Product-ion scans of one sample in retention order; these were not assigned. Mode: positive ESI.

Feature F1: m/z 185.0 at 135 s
peaks = [(125.0,100),(134.0,60),(107.0,50),(116.0,45),(175.0,40),(157.0,32),(164.5,31),(54.0,28),(143.5,27),(100.9,27),(134.5,27),(98.0,26),(139.0,26),(160.9,25),(155.5,25),(98.5,24),(136.0,23),(149.0,23),(143.0,22),(153.0,22),(136.9,22),(135.0,21),(110.5,21),(115.1,21),(146.0,21),(141.0,20),(88.9,19),(89.4,19),(126.0,19),(165.0,19),(125.5,19),(121.9,18),(124.9,18),(140.0,18),(182.9,18),(144.0,18)]

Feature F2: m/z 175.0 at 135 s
peaks = [(157.0,100),(175.0,72),(141.0,48),(120.9,41),(139.0,41),(143.0,25),(139.9,21),(121.0,19),(145.8,18),(125.5,17),(164.0,17),(73.1,16),(122.9,16),(131.9,16),(125.0,16),(134.9,15),(90.2,15),(132.0,15),(134.5,14),(173.0,14),(126.0,13),(134.0,13),(55.9,13),(89.0,13),(159.0,13),(81.6,12),(115.3,12),(116.0,12),(135.0,12),(170.0,12),(119.4,11),(85.1,11),(51.4,10),(173.5,10),(151.0,10),(117.0,10)]

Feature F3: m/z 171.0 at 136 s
peaks = [(134.9,100),(116.9,68),(143.0,48),(134.0,46),(148.9,38),(125.0,32),(52.8,25),(171.0,21),(117.0,20),(153.0,20),(137.1,14),(137.4,12)]

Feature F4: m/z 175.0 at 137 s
peaks = [(175.0,100),(138.9,91),(157.0,47),(141.0,40),(125.0,31),(120.9,30),(159.0,27),(134.9,26),(116.9,25),(153.0,25),(113.8,24),(143.0,23),(165.9,23),(135.0,22),(114.6,21),(61.1,21),(122.0,20),(134.0,20),(143.0,20),(173.5,20),(125.0,20),(120.2,19),(106.6,19),(121.0,19),(137.4,19),(116.0,19),(158.0,18),(158.9,18),(107.0,18),(87.1,17),(127.0,17),(136.9,17),(107.0,16),(129.9,16),(171.0,16),(91.5,16)]

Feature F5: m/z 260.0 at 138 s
peaks = [(253.0,100),(107.0,92),(235.9,88),(235.0,77),(193.9,74),(198.9,71),(209.4,67),(218.9,66),(175.0,59),(134.0,57),(99.9,55),(255.0,55),(223.0,53),(175.6,52),(200.9,52),(190.4,51),(236.9,51),(144.0,50),(208.9,50),(210.9,49),(148.8,48),(211.9,48),(216.9,48),(166.0,47),(217.9,47),(241.1,47),(125.0,43),(196.9,41),(180.9,40),(230.9,40),(250.9,40),(153.0,39),(253.9,38),(225.3,37),(100.0,35),(202.0,33)]

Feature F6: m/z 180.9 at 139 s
peaks = [(134.9,100),(167.7,68),(107.0,56),(122.9,56),(153.0,50),(116.9,49),(126.0,49),(175.0,49),(119.0,48),(98.0,44),(136.0,43),(169.9,41),(75.4,37),(99.9,37),(64.4,32),(157.0,11),(72.4,6)]

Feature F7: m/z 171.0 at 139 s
peaks = [(153.0,100),(116.9,98),(134.0,66),(116.9,59),(91.0,45),(88.9,43),(157.0,41),(111.0,38),(134.9,38),(171.0,38),(168.9,35),(107.0,31),(155.0,29),(140.9,28),(82.3,26),(86.9,26),(115.2,25),(134.5,25),(116.0,23),(141.0,23),(165.0,23),(149.0,21),(132.2,16),(139.0,14),(144.4,7),(141.1,5)]

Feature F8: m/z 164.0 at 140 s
peaks = [(116.0,100),(134.0,51),(110.0,41),(125.0,36),(143.0,33),(153.0,33),(134.5,29),(79.1,27),(136.0,26),(155.0,23),(157.0,23),(105.0,22),(108.0,22),(146.0,19),(116.9,17),(164.0,15),(47.2,10),(107.4,10),(124.9,10),(153.0,7),(153.6,6),(98.0,5)]

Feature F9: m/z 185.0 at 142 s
peaks = [(125.0,100),(107.0,85),(143.0,69),(134.5,61),(116.0,56),(173.0,41),(143.5,39),(89.0,36),(144.5,36),(135.0,35),(127.9,35),(121.0,34),(98.0,33),(165.5,33),(134.0,33),(142.9,32),(154.9,32),(175.0,32),(136.9,31),(164.0,31),(96.8,30),(144.0,30),(72.0,27),(116.9,27),(138.0,27),(113.4,26),(122.9,26),(117.9,25),(140.0,25),(135.0,25),(157.0,25),(125.5,22),(146.0,22),(126.0,19),(139.0,18),(118.9,18)]

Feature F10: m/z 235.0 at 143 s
peaks = [(198.9,100),(180.9,55),(216.9,53),(234.9,41),(218.9,30),(216.9,25),(200.9,23),(134.9,21),(191.9,21),(203.9,21),(133.0,20),(50.7,19),(143.0,19),(116.9,18),(186.9,18),(51.6,18),(169.0,18),(177.0,18),(177.9,17),(156.4,17),(184.9,17),(188.4,17),(208.9,17),(217.9,17),(161.9,17),(179.9,16),(122.0,16),(125.8,16),(139.0,16),(121.0,15),(173.9,15),(98.1,15),(132.9,15),(194.9,15),(232.9,15),(74.6,15)]

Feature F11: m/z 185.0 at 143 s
peaks = [(134.0,100),(107.0,89),(98.0,45),(135.0,39),(116.0,35),(152.0,25),(125.0,23),(127.0,23),(125.5,22),(126.0,22),(116.5,21),(125.0,20),(134.5,20),(143.0,20),(164.5,19),(126.9,18),(98.5,18),(58.2,17),(123.0,17),(152.9,17),(131.0,16),(136.9,16),(156.0,16),(157.0,16),(89.0,16),(99.0,15),(101.9,15),(117.9,15),(139.0,15),(121.8,15),(125.2,14),(158.0,13),(175.0,13),(91.2,12),(106.0,12),(97.0,12)]

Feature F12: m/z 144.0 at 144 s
peaks = [(134.0,100),(98.0,56),(116.9,38),(107.0,36),(120.9,36),(138.9,34),(134.5,33),(135.0,33),(125.0,31),(116.4,15),(119.9,12),(121.3,9),(118.8,8)]

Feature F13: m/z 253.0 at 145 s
peaks = [(198.9,100),(216.9,80),(234.9,76),(253.0,29),(167.9,28),(218.9,28),(236.9,23),(243.4,18),(168.9,17),(200.9,17),(170.4,17),(160.9,16),(182.9,16),(131.0,15),(213.9,15),(134.5,15),(173.9,14),(84.3,14),(180.9,14),(185.1,14),(253.0,14),(194.9,14),(240.0,14),(94.0,13),(139.0,13),(121.0,13),(214.1,13),(55.0,12),(144.7,12),(183.9,12),(187.9,12),(116.4,12),(138.9,12),(123.8,12),(165.9,12),(146.6,11)]

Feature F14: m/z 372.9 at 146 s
peaks = [(354.9,100),(356.9,73),(336.9,47),(346.9,43),(338.9,34),(295.9,30),(285.9,29),(319.9,29),(350.9,29),(325.9,28),(266.9,25),(268.0,25),(162.1,25),(372.9,25),(328.9,24),(272.9,24),(339.9,24),(306.9,23),(371.2,23),(254.9,22),(344.9,22),(307.4,22),(260.9,21),(318.9,21),(355.9,21),(370.9,21),(311.9,20),(315.9,20),(358.9,20),(357.0,20),(180.9,19),(81.3,18),(222.0,18),(234.9,18),(355.1,18),(372.9,18)]

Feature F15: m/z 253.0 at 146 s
peaks = [(235.0,100),(198.9,74),(216.9,62),(180.9,30),(194.9,22),(199.9,21),(218.9,20),(164.6,18),(183.9,18),(217.4,18),(164.0,17),(200.9,16),(217.9,16),(158.9,16),(238.0,15),(213.9,15),(194.0,15),(126.2,14),(167.0,14),(202.9,14),(181.9,14),(144.7,14),(80.2,13),(169.1,13),(234.7,13),(177.9,12),(189.4,12),(139.0,12),(185.9,12),(120.4,12),(185.9,12),(235.9,12),(71.3,11),(114.8,11),(157.0,11),(168.9,11)]

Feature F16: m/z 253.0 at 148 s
peaks = [(235.0,100),(253.0,58),(198.9,56),(216.9,51),(200.9,24),(92.6,19),(172.2,19),(220.9,18),(208.9,17),(84.3,16),(180.9,16),(165.9,16),(236.9,16),(239.9,16),(48.8,15),(164.5,15),(190.4,15),(218.9,15),(138.7,14),(171.0,14),(202.9,14),(123.0,14),(248.9,14),(183.9,13),(211.1,13),(235.9,13),(157.0,13),(73.3,13),(153.0,13),(160.9,13),(197.0,13),(87.9,12),(93.2,12),(231.4,12),(107.1,12),(178.8,12)]

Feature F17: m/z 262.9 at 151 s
peaks = [(235.0,100),(216.9,90),(198.9,52),(208.9,52),(180.4,48),(180.9,47),(200.9,46),(191.9,43),(116.0,40),(193.4,39),(238.9,37),(204.9,36),(180.9,34),(245.9,32),(161.9,31),(192.7,31),(226.9,30),(246.9,30),(169.8,29),(194.9,28),(206.0,27),(158.7,26),(237.0,26),(182.9,23),(219.1,23),(144.0,22),(199.9,22),(117.3,20),(183.0,20),(218.9,20),(183.0,19),(105.9,12),(151.1,10),(181.0,9),(106.6,7),(116.2,6)]

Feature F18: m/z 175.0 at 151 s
peaks = [(157.0,100),(175.0,94),(139.0,47),(159.0,38),(134.0,36),(153.0,32),(121.0,31),(84.9,26),(107.0,23),(100.9,22),(158.0,22),(173.0,22),(114.0,21),(175.0,21),(108.3,20),(165.0,19),(115.9,18),(116.5,18),(143.0,18),(117.0,17),(119.9,17),(145.0,16),(89.0,15),(116.0,15),(116.9,15),(122.9,15),(72.5,15),(144.8,15),(141.0,14),(78.8,14),(140.0,14),(155.0,14),(96.5,13),(117.1,13),(113.0,12),(120.9,12)]

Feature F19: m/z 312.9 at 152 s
peaks = [(276.9,100),(294.9,55),(258.9,51),(300.9,30),(198.5,27),(50.9,24),(257.9,24),(312.9,24),(149.5,24),(284.9,23),(291.9,23),(290.9,22),(278.0,22),(288.9,22),(296.9,21),(255.8,21),(197.9,20),(224.9,20),(255.4,20),(262.9,20),(235.0,20),(240.9,20),(263.4,19),(283.9,19),(206.9,19),(288.9,19),(296.9,19),(180.9,18),(256.8,18),(269.9,18),(278.9,18),(269.2,17),(260.9,16),(146.9,16),(263.9,16),(192.9,14)]

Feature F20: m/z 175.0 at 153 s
peaks = [(139.0,100),(157.0,76),(141.0,49),(175.0,49),(121.0,46),(135.0,34),(153.0,29),(107.5,28),(135.0,25),(117.0,23),(143.0,23),(132.9,21),(89.0,21),(122.9,21),(126.0,21),(127.8,20),(74.1,19),(98.0,19),(125.4,19),(125.5,19),(116.0,19),(151.0,18),(164.0,18),(105.0,18),(98.5,18),(134.5,18),(158.0,18),(69.3,17),(121.9,17),(159.0,17),(87.3,16),(146.9,16),(118.6,16),(120.9,16),(146.1,16),(76.2,15)]

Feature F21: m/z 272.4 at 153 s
peaks = [(198.9,100),(269.9,100),(176.9,72),(221.4,69),(235.0,64),(140.8,56),(94.2,52),(241.9,52),(158.9,47),(215.9,46),(216.9,46),(199.9,43),(251.9,41),(98.2,40),(186.9,39),(234.9,38),(234.9,36),(207.4,34),(216.9,33),(182.9,31),(212.0,30),(195.9,28),(198.9,28),(185.6,26),(185.9,23),(218.2,22),(254.0,20)]

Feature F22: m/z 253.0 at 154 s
peaks = [(253.0,100),(216.9,93),(234.9,87),(198.9,78),(199.9,66),(208.9,61),(237.0,35),(140.8,34),(180.9,33),(163.8,30),(164.9,29),(96.4,29),(169.2,29),(165.9,28),(166.0,28),(250.0,28),(164.0,27),(191.9,26),(175.9,26),(174.5,25),(197.4,25),(135.7,24),(148.9,24),(200.9,24),(220.9,24),(112.9,23),(236.0,23),(194.9,23),(150.0,22),(210.6,22),(235.9,22),(61.4,22),(122.6,22),(198.9,22),(201.9,22),(212.9,22)]

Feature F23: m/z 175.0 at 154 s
peaks = [(175.0,100),(157.0,93),(139.0,52),(121.0,40),(158.8,35),(139.0,31),(91.0,31),(120.9,30),(100.0,29),(136.9,29),(120.9,29),(170.0,28),(118.9,27),(111.5,27),(125.0,27),(118.0,26),(141.0,26),(91.0,26),(134.9,26),(134.0,25),(99.0,25),(75.9,24),(85.4,24),(114.0,24),(116.0,23),(83.6,23),(140.0,21),(79.9,20),(107.0,20),(67.0,19),(155.0,19),(149.0,17),(160.0,17),(98.0,17),(70.4,16),(71.0,16)]

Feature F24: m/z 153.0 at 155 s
peaks = [(116.9,100),(134.9,66),(147.0,56),(124.3,50),(137.0,46),(105.1,32)]

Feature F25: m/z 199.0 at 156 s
peaks = [(175.0,100),(157.0,73),(139.0,46),(177.0,26),(107.0,25),(153.0,25),(107.5,24),(55.6,22),(134.9,22),(141.0,22),(101.5,21),(131.1,21),(176.0,21),(135.3,19),(50.5,19),(155.0,19),(95.9,18),(158.0,18),(159.0,18),(103.9,18),(123.0,18),(143.0,18),(174.9,17),(168.7,17),(122.9,16),(171.0,16),(101.1,16),(140.9,16),(109.4,15),(116.9,15),(160.0,14),(74.3,14),(124.9,12),(72.2,11),(104.4,10),(188.9,10)]

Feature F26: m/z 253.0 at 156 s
peaks = [(198.9,100),(235.0,80),(216.9,62),(158.9,21),(235.9,21),(241.4,19),(180.9,18),(202.9,18),(85.9,18),(216.5,17),(237.9,17),(200.9,17),(217.9,17),(131.4,16),(145.1,16),(161.6,16),(58.0,15),(111.8,15),(201.9,15),(208.9,15),(216.7,15),(82.9,15),(70.3,15),(165.2,14),(199.0,14),(116.1,14),(121.0,14),(160.9,14),(89.3,14),(196.9,14),(253.0,14),(146.0,13),(156.1,13),(182.9,13),(71.0,12),(96.8,12)]

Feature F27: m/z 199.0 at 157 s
peaks = [(175.0,100),(157.0,59),(139.0,42),(120.9,27),(122.9,21),(177.0,20),(159.0,17),(114.8,16),(132.9,14),(134.9,14),(176.0,14),(116.9,13),(151.0,13),(66.5,13),(147.8,13),(67.0,12),(115.0,12),(156.0,12),(63.8,12),(121.9,12),(160.9,12),(67.8,11),(82.8,11),(137.0,11),(176.0,11),(141.0,11),(180.0,11),(97.0,11),(162.0,10),(193.0,10),(72.3,10),(103.0,9),(135.9,9),(75.0,8),(140.0,8),(158.0,8)]

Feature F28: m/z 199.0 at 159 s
peaks = [(157.0,100),(175.0,64),(139.0,56),(66.4,21),(105.0,20),(84.4,18),(121.9,18),(56.1,17),(121.0,17),(171.0,17),(164.0,16),(138.7,16),(195.0,16),(121.0,15),(131.1,15),(85.4,15),(116.9,15),(177.0,15),(121.1,15),(128.9,15),(176.0,15),(156.9,14),(141.0,14),(154.0,14),(117.9,13),(163.8,13),(168.7,12),(122.9,12),(194.9,12),(49.8,12),(48.3,11),(142.9,10),(94.9,10),(74.9,10),(159.0,10),(145.0,7)]

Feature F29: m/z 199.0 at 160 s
peaks = [(157.0,100),(138.9,58),(134.9,47),(122.9,36),(141.0,34),(121.0,34),(175.0,32),(116.9,30),(153.0,29),(163.0,23),(134.6,21),(140.0,20),(170.0,19),(84.8,18),(87.5,18),(140.1,18),(159.0,18),(73.9,17),(177.0,17),(60.4,17),(136.3,16),(168.9,16),(101.9,16),(84.2,15),(118.9,15),(120.7,15),(86.3,14),(114.0,14),(137.0,14),(161.0,14),(193.0,14),(61.8,14),(158.0,13),(176.0,13),(107.0,13),(160.0,13)]

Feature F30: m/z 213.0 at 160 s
peaks = [(134.0,100),(125.0,82),(134.9,54),(45.5,44),(212.9,44),(136.0,42),(164.0,42),(98.0,41),(155.0,41),(143.0,40),(78.4,39),(184.6,38),(135.0,38),(92.8,36),(134.5,35),(147.5,35),(157.0,35),(116.0,34),(105.0,34),(116.9,34),(185.9,34),(159.0,32),(107.0,32),(133.9,32),(175.0,32),(136.9,31),(163.5,30),(200.9,30),(133.9,30),(173.0,30),(164.9,29),(198.9,29),(194.9,28),(79.3,28),(99.0,27),(164.5,27)]

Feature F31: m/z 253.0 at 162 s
peaks = [(216.9,100),(234.9,46),(198.9,37),(253.0,33),(180.9,27),(235.9,25),(176.9,18),(217.9,18),(155.9,16),(247.0,16),(194.1,16),(138.0,15),(199.9,15),(236.9,15),(52.0,15),(111.0,15),(201.9,14),(169.9,14),(156.9,13),(209.4,13),(156.0,13),(207.1,13),(188.2,12),(208.9,12),(129.0,12),(139.0,12),(140.0,12),(231.0,12),(101.0,11),(175.0,11),(181.9,11),(134.9,10),(200.9,10),(204.9,10),(123.4,10),(207.3,10)]

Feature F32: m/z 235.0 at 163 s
peaks = [(234.9,100),(198.9,59),(200.9,54),(132.9,49),(160.9,46),(216.9,42),(205.9,40),(156.9,39),(212.9,39),(219.0,38),(218.9,37),(125.0,34),(141.0,34),(178.9,34),(184.5,34),(132.9,32),(180.9,32),(216.9,32),(83.4,31),(175.0,31),(186.9,31),(134.9,29),(176.7,29),(208.9,29),(141.9,29),(168.9,29),(209.9,29),(67.5,28),(199.9,27),(120.5,27),(151.5,27),(165.9,26),(183.9,26),(71.6,26),(130.9,25),(217.9,25)]

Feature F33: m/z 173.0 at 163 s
peaks = [(134.9,100),(134.0,92),(98.0,51),(139.0,51),(157.0,46),(116.9,40),(139.5,32),(107.0,31),(143.0,31),(137.1,29),(164.0,29),(92.0,27),(116.0,27),(101.0,26),(62.1,26),(79.4,26),(173.0,26),(166.9,24),(155.0,23),(121.5,23),(56.1,22),(76.3,22),(133.3,21),(139.9,21),(171.0,21),(120.9,19),(47.8,19),(141.1,19),(148.8,18),(84.4,15),(112.6,15),(146.8,14),(135.9,8),(139.3,8),(118.9,7),(147.9,7)]

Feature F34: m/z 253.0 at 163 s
peaks = [(235.0,100),(198.9,49),(236.9,29),(253.0,27),(216.9,26),(217.9,21),(236.0,20),(130.2,18),(180.9,18),(165.9,16),(199.9,14),(181.9,13),(189.9,13),(164.0,13),(201.9,13),(134.9,12),(173.0,12),(55.8,12),(114.2,12),(218.9,12),(75.9,11),(111.4,11),(113.0,11),(199.9,11),(230.7,11),(163.9,11),(218.9,11),(163.0,10),(72.7,10),(133.5,10),(133.8,10),(157.0,10),(201.9,10),(208.9,10),(90.1,10),(181.4,10)]

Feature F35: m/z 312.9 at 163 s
peaks = [(276.9,100),(294.9,77),(258.9,62),(312.9,49),(254.9,45),(247.4,44),(297.9,44),(258.4,42),(171.4,39),(214.9,39),(101.0,39),(154.4,39),(215.4,39),(298.4,39),(246.9,37),(263.1,37),(91.0,36),(263.9,35),(270.9,35),(277.9,35),(101.7,34),(243.4,32),(259.9,32),(281.9,32),(235.3,32),(285.9,32),(273.9,29),(260.9,26),(296.9,26),(295.9,24),(224.9,21),(267.4,18),(260.9,15),(240.9,11),(301.0,8),(167.0,4)]

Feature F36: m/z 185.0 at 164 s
peaks = [(125.0,100),(116.0,62),(134.0,52),(128.9,44),(98.0,41),(107.0,32),(157.0,30),(143.0,29),(114.0,28),(121.0,28),(129.9,27),(107.5,25),(174.5,25),(143.5,25),(158.9,25),(164.9,25),(126.0,24),(130.0,23),(175.0,23),(127.9,22),(143.9,22),(139.0,22),(108.0,21),(134.5,21),(152.9,20),(118.0,20),(72.9,19),(116.9,19),(138.9,19),(105.0,18),(98.5,18),(118.9,18),(132.0,18),(155.0,18),(97.0,17),(113.0,17)]

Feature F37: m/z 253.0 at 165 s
peaks = [(198.9,100),(235.0,75),(216.9,53),(252.9,29),(180.9,26),(161.0,25),(183.0,25),(239.9,25),(90.1,22),(181.0,20),(180.0,19),(219.0,19),(79.4,18),(169.9,18),(235.9,18),(58.4,18),(75.9,18),(217.9,18),(232.9,18),(147.0,17),(208.9,17),(214.5,17),(239.0,17),(55.8,17),(199.9,17),(239.9,17),(218.9,16),(200.9,16),(236.9,15),(71.4,15),(139.0,15),(155.9,15),(174.1,15),(183.9,15),(110.5,14),(209.1,14)]

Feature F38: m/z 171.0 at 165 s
peaks = [(116.9,100),(134.0,60),(164.0,55),(125.0,52),(98.0,49),(152.9,48),(107.5,44),(134.9,44),(171.0,44),(117.9,37),(122.9,37),(143.0,36),(114.7,32),(135.9,32),(145.0,29),(134.2,20),(135.3,18),(125.0,11),(135.1,11),(136.1,10),(56.3,8),(153.0,7)]

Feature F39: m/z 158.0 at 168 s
peaks = [(98.0,100),(107.0,70),(125.0,66),(143.0,62),(116.0,60),(134.0,38),(118.0,38),(118.8,38),(139.0,37),(108.0,36),(134.5,35),(144.0,35),(148.9,34),(119.0,34),(89.0,32),(116.9,32),(48.9,30),(91.0,30),(116.5,30),(134.9,29),(99.4,28),(79.9,28),(120.9,25),(133.9,25),(138.5,12),(136.4,11),(98.0,9),(156.3,5)]

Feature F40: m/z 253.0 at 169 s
peaks = [(234.9,100),(198.9,44),(216.9,43),(236.0,26),(199.9,24),(253.0,21),(236.9,18),(208.9,18),(180.9,17),(188.3,16),(168.9,15),(102.2,14),(114.0,14),(248.9,13),(209.9,12),(176.8,12),(147.9,12),(232.9,12),(52.2,11),(211.3,11),(188.4,11),(121.0,10),(123.3,10),(159.7,10),(196.9,10),(45.2,10),(202.9,10),(140.6,10),(234.0,10),(140.0,10),(185.9,10),(201.9,10),(226.6,10),(217.0,9),(99.6,9),(134.0,9)]

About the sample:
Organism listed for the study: Actinomyces
Acquired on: maXis
Title: ICBG Stuffs Upload
